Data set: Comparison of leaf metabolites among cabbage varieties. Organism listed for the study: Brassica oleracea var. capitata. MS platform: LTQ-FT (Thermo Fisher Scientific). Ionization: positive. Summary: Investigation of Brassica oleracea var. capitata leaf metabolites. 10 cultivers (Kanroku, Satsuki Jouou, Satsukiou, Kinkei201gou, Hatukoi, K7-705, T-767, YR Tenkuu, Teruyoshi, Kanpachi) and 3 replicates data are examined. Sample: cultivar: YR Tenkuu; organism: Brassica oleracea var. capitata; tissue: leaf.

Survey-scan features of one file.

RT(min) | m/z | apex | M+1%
24.47 | 501.093 | 4.9e4 | -
24.59 | 235.180 | 3.3e5 | -
24.63 | 540.946 | 4.9e4 | -
24.82 | 236.184 | 7.8e4 | -
24.82 | 378.039 | 4.8e4 | -
25.01 | 469.353 | 5.2e4 | -
25.08 | 236.184 | 5.8e4 | -
25.15 | 377.041 | 9.0e4 | -
25.20 | 737.228 | 7.0e5 | 49
25.20 | 737.194 | 1.0e5 | 45
25.23 | 978.323 | 2.2e5 | 47
25.30 | 469.353 | 5.2e4 | -
25.42 | 619.275 | 1.7e5 | 31
25.49 | 810.398 | 5.9e4 | -
25.56 | 707.217 | 8.4e4 | -
25.64 | 369.118 | 5.2e4 | -
25.74 | 236.184 | 6.7e4 | -
25.93 | 235.180 | 3.6e5 | 17
26.00 | 469.353 | 5.1e4 | -
26.26 | 810.899 | 5.3e4 | -
26.31 | 236.184 | 6.8e4 | -
26.34 | 469.353 | 6.2e4 | 43
26.34 | 266.232 | 5.0e4 | -
26.48 | 235.180 | 3.8e5 | -
26.48 | 224.185 | 4.7e4 | -
26.64 | 236.184 | 7.6e4 | -
26.71 | 737.228 | 1.1e5 | 34
27.02 | 380.032 | 1.5e5 | 20
27.31 | 235.180 | 3.6e5 | 4
27.31 | 236.184 | 7.8e4 | -
27.50 | 378.039 | 4.7e4 | -
27.60 | 811.418 | 1.0e5 | -
27.88 | 378.039 | 4.7e4 | -
27.98 | 380.032 | 1.5e5 | -
28.17 | 235.180 | 3.6e5 | 21
28.40 | 235.180 | 3.5e5 | -
28.58 | 235.180 | 3.6e5 | 22
28.69 | 266.232 | 5.1e4 | 15
28.88 | 377.041 | 1.0e5 | -
29.22 | 235.180 | 3.8e5 | 22
29.29 | 810.373 | 5.1e4 | 91
29.48 | 540.946 | 8.0e4 | -
29.83 | 236.184 | 7.7e4 | -
29.99 | 235.180 | 3.9e5 | -
30.10 | 469.353 | 6.6e4 | -
30.14 | 378.039 | 5.2e4 | -
30.24 | 380.032 | 1.6e5 | -
30.24 | 236.184 | 8.4e4 | -
30.24 | 235.176 | 6.8e4 | -
30.69 | 235.180 | 3.9e5 | -
30.69 | 469.353 | 5.6e4 | -
31.03 | 235.180 | 3.9e5 | -
31.20 | 378.025 | 7.1e4 | -
31.27 | 266.232 | 5.0e4 | -
31.37 | 236.184 | 6.9e4 | -
31.37 | 1120.727 | 5.5e4 | -
31.47 | 469.353 | 6.3e4 | -
31.51 | 235.180 | 3.9e5 | 23
31.51 | 609.269 | 6.9e4 | -
31.54 | 1118.721 | 1.9e5 | -
31.81 | 235.180 | 4.1e5 | 18
31.81 | 1119.724 | 1.3e5 | -
32.08 | 469.353 | 6.8e4 | -
32.19 | 236.184 | 8.3e4 | -
32.28 | 376.042 | 5.3e4 | -
32.59 | 235.180 | 3.7e5 | 21
33.03 | 469.353 | 7.6e4 | -
33.07 | 378.039 | 5.2e4 | -
33.20 | 235.180 | 3.8e5 | 22
33.40 | 235.180 | 4.0e5 | -
33.40 | 379.038 | 7.9e4 | -
33.71 | 380.032 | 1.6e5 | 23
33.87 | 236.184 | 9.4e4 | -
33.90 | 230.248 | 7.3e4 | -
33.90 | 378.039 | 5.4e4 | -
34.00 | 266.232 | 4.6e4 | -
34.10 | 236.184 | 7.6e4 | -
34.30 | 236.184 | 9.3e4 | -
34.47 | 236.184 | 8.2e4 | -
34.80 | 236.184 | 9.1e4 | -
34.93 | 235.180 | 4.1e5 | -
35.03 | 376.042 | 5.4e4 | -
35.06 | 380.032 | 1.7e5 | -
35.06 | 609.291 | 5.4e4 | -
35.10 | 378.039 | 5.6e4 | -
35.34 | 235.180 | 4.2e5 | -
35.54 | 378.035 | 5.5e5 | -
35.54 | 236.184 | 9.5e4 | -
35.71 | 380.032 | 1.8e5 | -
35.77 | 469.353 | 6.5e4 | -
35.98 | 378.035 | 5.3e5 | -
35.98 | 694.400 | 4.6e4 | -
36.01 | 378.039 | 5.4e4 | -
36.04 | 235.180 | 4.3e5 | -
36.50 | 266.232 | 2.1e5 | 15
36.50 | 404.206 | 2.0e5 | -
36.50 | 387.180 | 1.5e5 | 19
36.50 | 762.211 | 4.8e4 | 35
36.52 | 249.206 | 7.7e4 | -
36.52 | 504.258 | 7.6e4 | 31
